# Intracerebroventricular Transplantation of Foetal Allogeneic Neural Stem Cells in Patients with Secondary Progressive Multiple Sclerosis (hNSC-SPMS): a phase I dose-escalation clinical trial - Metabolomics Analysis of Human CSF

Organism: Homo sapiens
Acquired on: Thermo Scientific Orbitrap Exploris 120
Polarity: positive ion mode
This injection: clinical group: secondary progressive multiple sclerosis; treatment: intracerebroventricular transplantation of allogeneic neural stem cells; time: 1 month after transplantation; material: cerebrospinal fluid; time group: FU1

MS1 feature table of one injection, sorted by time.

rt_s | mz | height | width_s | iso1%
203 | 176.1056 | 4.9e4 | 2 | -
203 | 167.0927 | 4.7e4 | 1 | -
203 | 381.2976 | 8.6e5 | 2 | 23
203 | 140.0683 | 1.9e5 | 3 | -
203 | 739.6067 | 1.8e5 | 2 | 48
203 | 449.2851 | 7.8e4 | 2 | 31
203 | 248.1476 | 7.2e4 | 3 | 37
204 | 861.1630 | 5.3e4 | 1 | -
204 | 845.1132 | 4.1e5 | 1 | 71
204 | 619.0986 | 3.7e5 | 2 | 48
204 | 83.0605 | 2.6e5 | 1 | -
204 | 87.0918 | 2.1e5 | 2 | -
204 | 128.1184 | 1.9e5 | 1 | -
204 | 805.1494 | 1.4e5 | 1 | 69
204 | 806.2438 | 1.4e5 | 1 | -
204 | 807.2440 | 1.2e5 | 1 | -
204 | 111.0919 | 1.1e5 | 3 | -
204 | 808.2421 | 1.0e5 | 1 | 38
204 | 153.1135 | 6.7e4 | 5 | -
204 | 223.0637 | 4.0e5 | 4 | -
204 | 614.1432 | 1.6e5 | 2 | 59
204 | 799.1414 | 9.0e4 | 2 | -
204 | 840.1575 | 8.2e4 | 1 | 70
204 | 145.9855 | 2.0e5 | 4 | -
204 | 686.1828 | 1.9e5 | 3 | 54
204 | 126.1027 | 1.6e5 | 6 | -
204 | 691.1381 | 1.5e5 | 3 | 62
204 | 657.2270 | 1.3e5 | 4 | -
204 | 655.1333 | 6.0e4 | 4 | -
204 | 801.1394 | 5.2e4 | 2 | 56
205 | 649.1246 | 1.8e5 | 3 | 59
205 | 701.1378 | 5.9e4 | 5 | -
205 | 932.2042 | 5.3e4 | 4 | 74
205 | 704.2113 | 1.5e5 | 3 | 45
206 | 559.0955 | 1.6e5 | 2 | 39
206 | 931.2035 | 6.9e4 | 5 | -
206 | 703.2146 | 1.9e5 | 3 | -
206 | 554.1399 | 6.1e4 | 2 | 35
206 | 883.2610 | 6.7e4 | 6 | -
206 | 521.1186 | 5.5e4 | 2 | 37
207 | 83.0605 | 3.0e5 | 1 | -
207 | 626.2159 | 1.0e5 | 4 | -
207 | 101.0711 | 9.8e4 | 2 | -
207 | 121.9663 | 1.7e5 | 6 | -
207 | 675.4235 | 7.8e5 | 3 | 40
207 | 670.4683 | 4.4e5 | 3 | 50
207 | 698.4999 | 9.3e4 | 4 | 49
207 | 631.1717 | 7.0e4 | 4 | 56
207 | 691.3977 | 6.0e4 | 3 | 51
207 | 627.2165 | 6.0e4 | 3 | -
208 | 727.1436 | 9.8e4 | 4 | -
208 | 85.0762 | 7.0e5 | 1 | -
208 | 124.0871 | 5.3e5 | 1 | -
208 | 817.1938 | 3.5e5 | 5 | 63
208 | 83.0605 | 3.1e5 | 1 | -
208 | 835.1237 | 2.7e5 | 3 | 69
208 | 693.1173 | 2.2e5 | 3 | 67
208 | 880.2633 | 1.7e5 | 7 | 83
208 | 745.1544 | 1.6e5 | 4 | 68
208 | 101.0712 | 1.2e5 | 2 | -
208 | 879.1674 | 1.1e5 | 5 | 58
208 | 859.1306 | 8.4e4 | 4 | 69
208 | 112.0871 | 8.1e4 | 6 | -
208 | 728.1442 | 7.4e4 | 3 | 52
208 | 925.1739 | 6.3e4 | 5 | 81
208 | 879.2473 | 5.4e4 | 4 | -
208 | 689.1621 | 5.1e4 | 3 | -
208 | 596.1379 | 4.6e4 | 4 | -
208 | 685.1874 | 4.5e4 | 4 | -
208 | 762.1808 | 6.4e5 | 3 | 69
208 | 878.1606 | 7.1e4 | 3 | -
208 | 99.0555 | 4.1e5 | 2 | -
209 | 688.1619 | 7.8e4 | 3 | -
209 | 878.2466 | 6.1e4 | 4 | -
209 | 917.1532 | 7.3e5 | 3 | 75
209 | 912.1977 | 6.4e5 | 3 | 83
209 | 799.1415 | 1.0e5 | 2 | 69
209 | 877.1607 | 8.5e4 | 3 | -
209 | 805.1496 | 8.0e4 | 2 | 72
209 | 940.2306 | 6.3e4 | 4 | 93
211 | 651.1225 | 5.0e4 | 4 | -
211 | 769.1149 | 5.0e4 | 2 | 44
211 | 650.1253 | 5.7e4 | 4 | -
211 | 671.1357 | 4.7e4 | 2 | 48
211 | 556.8602 | 6.8e4 | 12 | -
212 | 647.1662 | 7.2e4 | 2 | -
212 | 692.8350 | 5.1e4 | 19 | -
212 | 474.9402 | 4.6e4 | 13 | -
212 | 294.9390 | 6.8e5 | 20 | 6
212 | 529.0848 | 3.2e5 | 3 | 33
212 | 524.1293 | 1.2e5 | 3 | 30
212 | 649.1248 | 1.1e5 | 4 | -
212 | 135.0030 | 1.1e5 | 18 | -
212 | 855.2066 | 9.8e4 | 6 | 75
212 | 352.8976 | 9.7e4 | 20 | -
212 | 218.9197 | 7.3e4 | 19 | -
212 | 619.1351 | 6.0e4 | 2 | 49
212 | 184.9855 | 5.4e4 | 18 | -
212 | 507.1026 | 5.1e4 | 2 | 30
212 | 103.9555 | 1.0e5 | 12 | -
212 | 776.2329 | 8.1e4 | 5 | -
213 | 781.1891 | 3.4e5 | 4 | 74
213 | 780.1913 | 2.9e5 | 2 | -
213 | 808.2232 | 5.6e4 | 2 | 65
214 | 767.1362 | 3.6e5 | 4 | 66
214 | 738.3049 | 1.3e5 | 4 | 57
214 | 228.9557 | 7.3e4 | 12 | -
214 | 727.1433 | 4.9e4 | 2 | -
214 | 284.2948 | 4.6e5 | 2 | 18
214 | 743.2604 | 4.3e5 | 4 | 72
214 | 163.0978 | 1.0e5 | 3 | -
214 | 140.0819 | 8.7e4 | 2 | -
214 | 97.0763 | 6.4e4 | 2 | -
214 | 760.2016 | 4.6e4 | 5 | 74
215 | 99.0555 | 1.9e5 | 2 | -
215 | 498.9014 | 8.4e5 | 25 | -
215 | 124.0871 | 2.9e5 | 2 | -
215 | 704.4584 | 2.0e5 | 5 | 28
215 | 83.0605 | 1.8e5 | 1 | -
215 | 153.1135 | 5.4e4 | 4 | -
215 | 880.8269 | 4.5e4 | 12 | -
215 | 647.1663 | 1.1e5 | 2 | 43
215 | 737.1591 | 7.9e4 | 4 | 57
215 | 432.9181 | 5.2e4 | 11 | -
215 | 420.8851 | 1.1e5 | 12 | -
215 | 488.8727 | 9.8e4 | 21 | -
215 | 567.8923 | 5.1e4 | 12 | -
216 | 703.4550 | 3.9e5 | 5 | -
216 | 216.9227 | 2.0e5 | 20 | -
216 | 703.8674 | 4.6e4 | 11 | 42
216 | 698.4996 | 1.4e5 | 4 | 56
216 | 363.9298 | 9.3e4 | 21 | -
216 | 718.2088 | 3.9e5 | 2 | 67
216 | 726.5310 | 7.1e4 | 4 | 52
217 | 472.9021 | 2.9e5 | 12 | 9
217 | 83.0605 | 1.9e5 | 1 | -
217 | 87.0918 | 1.4e5 | 1 | -
217 | 785.1661 | 1.0e5 | 3 | 47
217 | 676.8647 | 9.5e4 | 11 | -
217 | 744.8525 | 8.8e4 | 12 | -
217 | 843.1338 | 5.3e4 | 4 | 71
217 | 949.1974 | 4.9e4 | 6 | 56
217 | 313.2737 | 1.1e5 | 1 | -
217 | 667.1769 | 1.1e5 | 6 | 54
217 | 945.1999 | 1.9e5 | 6 | 85
217 | 431.9173 | 1.2e5 | 13 | -
217 | 691.1747 | 1.2e5 | 5 | 48
217 | 686.2191 | 1.0e5 | 5 | 66
217 | 499.9049 | 6.8e4 | 20 | -
218 | 624.8478 | 5.3e4 | 13 | -
218 | 952.3042 | 1.1e5 | 6 | -
218 | 936.2198 | 6.1e4 | 7 | -
218 | 934.2223 | 4.3e5 | 7 | -
218 | 704.1934 | 6.9e5 | 2 | 57
218 | 85.0762 | 3.9e5 | 1 | -
218 | 669.1564 | 3.7e5 | 2 | 61
218 | 87.0918 | 1.2e5 | 2 | -
218 | 777.1362 | 9.9e4 | 2 | 56
218 | 128.1183 | 9.8e4 | 1 | -
218 | 97.0762 | 9.1e4 | 1 | -
218 | 110.0715 | 8.3e4 | 1 | -
218 | 732.2247 | 8.0e4 | 2 | 70
218 | 101.0711 | 7.7e4 | 2 | -
218 | 126.1027 | 7.6e4 | 1 | -
218 | 111.0919 | 7.6e4 | 1 | -
218 | 107.0606 | 5.7e4 | 1 | -
219 | 99.0555 | 7.8e5 | 1 | -
219 | 113.0711 | 7.4e5 | 1 | -
219 | 124.0871 | 6.5e5 | 2 | -
219 | 83.0605 | 3.5e5 | 1 | -
219 | 123.0793 | 2.5e5 | 1 | -
219 | 95.0606 | 6.9e4 | 1 | -
219 | 769.1150 | 4.5e4 | 2 | 69
219 | 693.1174 | 2.4e5 | 2 | 60
219 | 688.1618 | 1.5e5 | 2 | 60
219 | 953.3042 | 1.0e5 | 5 | 73
220 | 762.1809 | 2.5e5 | 3 | 59
220 | 767.1364 | 1.5e5 | 3 | 78
220 | 951.2090 | 6.4e4 | 5 | 80
220 | 935.2210 | 1.7e5 | 7 | -
220 | 859.1284 | 6.6e4 | 3 | 63
220 | 404.3499 | 6.8e4 | 2 | -
220 | 955.3013 | 5.7e4 | 5 | -
220 | 689.4821 | 5.5e4 | 2 | -
220 | 536.1656 | 2.0e5 | 4 | -
220 | 890.2341 | 1.7e5 | 8 | 86
220 | 764.1784 | 1.3e5 | 2 | 42
220 | 538.1632 | 7.0e4 | 3 | -
220 | 746.1534 | 5.4e4 | 3 | -
220 | 88.0758 | 4.9e4 | 19 | -
220 | 761.1036 | 4.5e4 | 1 | -
221 | 889.2328 | 1.8e5 | 8 | -
221 | 83.0605 | 1.1e5 | 1 | -
221 | 950.2853 | 6.7e4 | 6 | 87
221 | 835.1242 | 4.5e4 | 3 | -
221 | 310.3105 | 5.7e5 | 2 | 20
221 | 747.1542 | 4.5e4 | 3 | -
221 | 780.1938 | 6.6e5 | 2 | -
221 | 745.1533 | 1.1e5 | 3 | -
221 | 808.2248 | 1.1e5 | 2 | 67
221 | 153.1135 | 7.2e4 | 1 | -
221 | 329.1596 | 6.4e4 | 19 | -
221 | 727.1440 | 8.7e4 | 2 | -
221 | 319.2997 | 5.5e4 | 1 | -
222 | 313.2737 | 1.1e5 | 2 | -
222 | 179.0928 | 7.2e4 | 1 | -
222 | 359.3157 | 6.7e4 | 2 | -
222 | 165.1135 | 6.7e4 | 3 | -
222 | 448.1172 | 5.8e4 | 4 | -
222 | 645.4543 | 1.4e5 | 2 | -
222 | 872.1581 | 8.4e4 | 1 | -
222 | 75.0998 | 5.5e4 | 5 | -
222 | 297.0825 | 6.3e5 | 4 | -
222 | 389.1118 | 4.5e5 | 3 | 28
222 | 725.1631 | 3.9e5 | 3 | 62
222 | 322.0777 | 2.5e5 | 3 | -
222 | 535.1704 | 2.0e5 | 4 | -
222 | 308.0257 | 1.9e5 | 4 | -
222 | 805.2451 | 1.6e5 | 2 | -
222 | 299.0794 | 1.1e5 | 3 | -
222 | 790.2465 | 9.9e4 | 4 | -
222 | 224.0669 | 7.6e4 | 3 | -
222 | 213.1418 | 7.3e4 | 19 | -
222 | 595.1549 | 7.2e4 | 2 | -
222 | 105.9537 | 5.6e4 | 19 | -
222 | 131.9037 | 4.7e4 | 2 | -
223 | 849.1756 | 5.2e5 | 4 | 66
223 | 503.1078 | 4.3e5 | 3 | 51
223 | 446.1197 | 3.9e5 | 4 | -
223 | 429.0889 | 3.0e5 | 4 | -
223 | 382.0446 | 1.4e5 | 2 | -
223 | 171.1491 | 7.0e4 | 2 | -
223 | 374.0978 | 6.8e4 | 3 | -
223 | 127.0867 | 4.7e4 | 11 | -
223 | 359.0284 | 1.6e5 | 2 | -
223 | 300.0611 | 1.0e5 | 3 | -
223 | 602.4329 | 8.8e4 | 2 | -
223 | 853.1713 | 7.2e4 | 5 | -
223 | 373.1048 | 5.2e4 | 2 | -
223 | 517.1600 | 4.8e4 | 2 | -
223 | 917.1644 | 4.6e5 | 4 | 81
223 | 299.0618 | 3.9e5 | 3 | -
223 | 765.1596 | 1.9e5 | 4 | -
223 | 727.1610 | 1.8e5 | 3 | 37
223 | 281.0514 | 1.4e5 | 4 | -
223 | 167.0554 | 1.3e5 | 4 | -
223 | 149.0449 | 1.1e5 | 3 | -
223 | 809.2613 | 9.0e4 | 5 | -
223 | 355.0700 | 8.0e5 | 4 | 21
223 | 521.1357 | 5.3e5 | 3 | 38
223 | 373.0980 | 3.7e5 | 4 | -
223 | 766.1641 | 3.3e5 | 3 | 64
223 | 248.0589 | 3.1e5 | 3 | -
223 | 871.1584 | 1.6e5 | 2 | 41
223 | 67.0416 | 8.1e4 | 4 | -
223 | 791.2470 | 6.8e4 | 4 | -
223 | 408.0653 | 5.5e4 | 2 | -
224 | 601.4288 | 3.3e5 | 2 | -
224 | 789.1792 | 1.7e5 | 2 | -
224 | 298.0819 | 1.4e5 | 3 | -
224 | 751.1420 | 1.0e5 | 4 | -
224 | 415.0367 | 7.7e4 | 4 | -
224 | 190.0714 | 7.6e4 | 3 | -
224 | 341.0180 | 7.1e4 | 2 | -
224 | 79.0291 | 1.1e5 | 4 | -
224 | 100.1123 | 7.1e4 | 6 | -
224 | 391.1087 | 4.5e4 | 5 | -
224 | 430.0887 | 8.8e4 | 5 | -
224 | 852.1722 | 1.6e5 | 4 | -
225 | 669.1566 | 6.0e5 | 2 | 44
225 | 557.4025 | 5.1e5 | 2 | 40
225 | 808.2623 | 2.2e5 | 5 | -
225 | 82.0482 | 7.2e4 | 5 | -
225 | 780.1940 | 5.2e5 | 2 | -
225 | 80.0369 | 1.7e5 | 3 | -
225 | 174.1277 | 1.6e5 | 24 | -
225 | 732.2234 | 1.5e5 | 2 | 52
225 | 103.9555 | 1.4e5 | 2 | -
225 | 779.1355 | 1.4e5 | 2 | -
225 | 745.1529 | 1.2e5 | 2 | 68
225 | 810.2207 | 7.8e4 | 1 | -
225 | 552.4471 | 7.7e4 | 2 | -
225 | 571.4185 | 5.4e4 | 2 | -
225 | 170.0964 | 1.2e5 | 5 | -
225 | 808.2241 | 1.0e5 | 2 | -
225 | 809.2226 | 8.9e4 | 2 | -
225 | 935.2216 | 6.6e4 | 2 | -
225 | 101.1075 | 6.0e4 | 2 | -
225 | 141.1023 | 1.9e5 | 3 | -
225 | 217.1047 | 1.2e5 | 7 | -
225 | 125.0711 | 8.4e4 | 3 | -
225 | 243.9417 | 7.9e4 | 1 | -
226 | 124.0870 | 8.3e5 | 1 | -
226 | 513.3764 | 5.8e5 | 2 | 32
226 | 83.0605 | 5.3e5 | 1 | -
226 | 87.0918 | 2.3e5 | 1 | -
226 | 101.0712 | 1.8e5 | 2 | -
226 | 147.9837 | 1.7e5 | 3 | -
226 | 252.8764 | 7.4e4 | 1 | -
226 | 88.0758 | 7.3e4 | 2 | -
226 | 162.9069 | 5.7e4 | 1 | -
226 | 530.8393 | 5.2e4 | 1 | -
226 | 135.0029 | 2.4e5 | 2 | -
226 | 105.0425 | 1.4e5 | 2 | -
226 | 353.2664 | 1.1e5 | 3 | -
226 | 656.2264 | 9.1e4 | 2 | -
226 | 320.8637 | 9.0e4 | 1 | -
226 | 319.2244 | 8.7e4 | 3 | -
226 | 326.8768 | 8.2e4 | 1 | -
226 | 184.8890 | 8.1e4 | 1 | -
226 | 524.8261 | 7.8e4 | 1 | -
226 | 952.3029 | 5.5e4 | 2 | -
226 | 618.2988 | 5.2e4 | 1 | -
226 | 616.1403 | 4.7e4 | 1 | -
226 | 469.3501 | 5.2e5 | 2 | 40
226 | 610.1848 | 2.9e5 | 2 | 49
226 | 692.8346 | 2.8e5 | 2 | -
226 | 541.1213 | 2.7e5 | 2 | 45
226 | 536.1653 | 2.6e5 | 4 | -
226 | 411.0939 | 2.1e5 | 2 | -
226 | 490.8694 | 1.7e5 | 1 | -
226 | 812.8391 | 1.6e5 | 1 | -
226 | 293.2087 | 1.4e5 | 2 | -
226 | 846.8326 | 1.3e5 | 1 | -
226 | 270.9777 | 1.3e5 | 2 | -
226 | 582.2078 | 1.1e5 | 2 | -
226 | 261.1309 | 1.0e5 | 6 | -
226 | 367.2455 | 9.3e4 | 2 | -
226 | 291.1932 | 9.1e4 | 2 | -
226 | 383.2041 | 8.6e4 | 2 | -
226 | 855.2071 | 8.6e4 | 2 | 67
226 | 598.8484 | 8.1e4 | 2 | -
226 | 406.9526 | 7.9e4 | 1 | -
226 | 127.0867 | 6.9e4 | 3 | -
226 | 307.1881 | 6.8e4 | 2 | -
226 | 854.8263 | 6.8e4 | 2 | -
226 | 527.3922 | 6.4e4 | 2 | -
226 | 589.8531 | 6.3e4 | 2 | -
226 | 305.1571 | 5.8e4 | 2 | -
226 | 474.9402 | 4.9e4 | 3 | -
226 | 617.1381 | 4.6e4 | 2 | -
227 | 707.1697 | 6.7e5 | 2 | 50
227 | 420.8851 | 5.6e5 | 1 | -
227 | 488.8727 | 5.4e5 | 1 | -
227 | 744.8527 | 4.5e5 | 2 | 14
227 | 352.8976 | 4.2e5 | 1 | -
227 | 556.8602 | 4.1e5 | 1 | -
227 | 872.8321 | 4.1e5 | 1 | -
227 | 804.8449 | 3.7e5 | 1 | -
227 | 676.8645 | 3.6e5 | 2 | -
227 | 624.8478 | 3.1e5 | 1 | -
227 | 760.8231 | 2.8e5 | 1 | -
227 | 940.8205 | 2.6e5 | 2 | -
227 | 218.9197 | 2.5e5 | 1 | -
227 | 880.8262 | 2.3e5 | 2 | -
227 | 974.8138 | 2.2e5 | 1 | -
227 | 828.8108 | 2.2e5 | 1 | -
227 | 859.8334 | 1.9e5 | 2 | -
227 | 961.8135 | 1.7e5 | 1 | -
227 | 558.8566 | 1.6e5 | 1 | -
227 | 422.8821 | 1.6e5 | 1 | -
227 | 84.0809 | 1.5e5 | 5 | -
227 | 354.8947 | 1.4e5 | 1 | -
227 | 799.8322 | 1.4e5 | 1 | -
227 | 896.7974 | 1.3e5 | 2 | -
227 | 284.9101 | 1.3e5 | 1 | -
227 | 901.8115 | 1.2e5 | 1 | -
227 | 80.9479 | 1.2e5 | 1 | -
227 | 694.8317 | 1.2e5 | 2 | -
227 | 867.8202 | 1.2e5 | 1 | -
227 | 817.2795 | 1.1e5 | 4 | 76
227 | 626.8449 | 9.3e4 | 1 | -
227 | 922.8121 | 9.1e4 | 2 | -
227 | 941.3224 | 8.9e4 | 1 | -
227 | 782.5680 | 8.1e4 | 3 | -
227 | 762.8200 | 8.1e4 | 1 | -
227 | 840.8437 | 7.4e4 | 1 | -
227 | 132.0033 | 7.0e4 | 2 | -
227 | 615.1397 | 6.8e4 | 3 | -
227 | 841.1549 | 6.3e4 | 2 | -
227 | 390.1116 | 5.4e4 | 1 | -
227 | 906.8261 | 8.6e5 | 2 | -
227 | 948.8148 | 1.7e5 | 2 | -
227 | 825.8396 | 1.6e5 | 1 | -
227 | 590.2672 | 1.5e5 | 3 | 54
227 | 927.8194 | 1.3e5 | 2 | -
227 | 566.1762 | 1.2e5 | 1 | -
227 | 835.6665 | 1.2e5 | 1 | -
227 | 810.5998 | 9.9e4 | 2 | -
227 | 771.3519 | 8.5e4 | 1 | -
227 | 689.8643 | 7.9e4 | 1 | -
227 | 693.1171 | 7.8e4 | 2 | -
227 | 737.3597 | 7.7e4 | 1 | -
227 | 818.2553 | 6.5e4 | 2 | 53
227 | 337.3296 | 6.4e4 | 2 | -
227 | 628.1952 | 8.4e5 | 11 | 58
227 | 69.0447 | 4.2e5 | 3 | -
227 | 521.1184 | 3.9e5 | 3 | 42
227 | 88.1122 | 3.9e5 | 2 | -
227 | 945.2005 | 2.3e5 | 2 | 88
